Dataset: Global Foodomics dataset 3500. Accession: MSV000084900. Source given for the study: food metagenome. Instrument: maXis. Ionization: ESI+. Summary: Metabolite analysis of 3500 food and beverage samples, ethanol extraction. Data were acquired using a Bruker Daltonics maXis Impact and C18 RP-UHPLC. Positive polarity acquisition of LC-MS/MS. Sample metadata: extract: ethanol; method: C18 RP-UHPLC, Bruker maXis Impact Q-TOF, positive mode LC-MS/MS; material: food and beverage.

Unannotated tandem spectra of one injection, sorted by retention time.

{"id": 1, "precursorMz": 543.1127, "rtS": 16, "mass": [112.891,114.886,202.918,219.016,363.054,365.091,381.065,382.070,383.066,543.112], "i": [2.2,1.5,2.1,0.9,0.8,4.1,25.8,4.5,2.8,100.0]}

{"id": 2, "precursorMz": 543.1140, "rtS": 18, "mass": [201.008,203.044,245.040,264.064,365.091,366.094,381.067,382.070,383.064,543.113], "i": [0.7,0.9,1.1,0.8,9.9,0.8,24.3,2.6,2.7,100.0]}

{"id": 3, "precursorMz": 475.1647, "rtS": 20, "mass": [87.051,116.030,130.081,132.096,133.055,134.041,136.057,165.050,182.074,268.097], "i": [8.2,16.4,5.8,20.2,100.0,13.1,57.3,15.5,14.7,32.9]}

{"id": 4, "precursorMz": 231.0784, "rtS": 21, "mass": [70.063,86.097,96.079,114.051,114.088,124.070,142.082,143.087,229.150], "i": [6.8,4.6,4.7,12.6,6.8,7.8,100.0,9.7,87.0]}

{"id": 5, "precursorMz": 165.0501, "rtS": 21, "mass": [77.036,81.030,91.051,95.046,105.041,107.046,119.046,120.052,123.039,147.035], "i": [5.4,5.9,30.5,100.0,15.2,7.6,38.0,6.3,34.4,7.9]}

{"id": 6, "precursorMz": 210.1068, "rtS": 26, "mass": [103.051,104.054,121.061,131.045,132.049,149.055,150.055,152.067], "i": [88.3,4.8,5.4,100.0,5.6,26.9,3.3,2.5]}

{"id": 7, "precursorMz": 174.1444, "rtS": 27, "mass": [58.066,98.969,174.144], "i": [15.8,5.2,100.0]}

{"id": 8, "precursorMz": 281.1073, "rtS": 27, "mass": [103.051,104.055,116.031,131.045,132.047,133.057,149.056,150.058], "i": [44.9,3.4,3.7,100.0,7.7,21.9,55.9,4.1]}

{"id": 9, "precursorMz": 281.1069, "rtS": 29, "mass": [87.052,103.051,116.031,120.077,128.066,131.045,132.047,133.057,149.055,150.055], "i": [4.8,44.4,5.4,7.1,5.4,100.0,6.7,17.0,67.9,5.2]}

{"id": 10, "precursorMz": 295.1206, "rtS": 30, "mass": [84.041,103.051,130.046,131.045,132.048,147.040,147.071,148.055,149.055,230.132], "i": [14.2,35.4,59.5,100.0,11.7,4.6,9.2,7.9,68.9,8.7]}

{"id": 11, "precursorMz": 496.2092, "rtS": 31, "mass": [103.049,107.047,120.078,121.081,131.044,148.062,149.056,163.035,166.082,167.085], "i": [2.3,3.2,96.8,8.8,6.6,2.8,12.3,3.4,100.0,7.7]}

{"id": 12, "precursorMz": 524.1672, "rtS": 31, "mass": [120.077,121.079,131.046,145.024,149.055,163.035,164.037,166.082,167.086,365.100], "i": [100.0,9.6,4.3,2.4,8.0,32.0,4.1,96.4,12.3,2.7]}
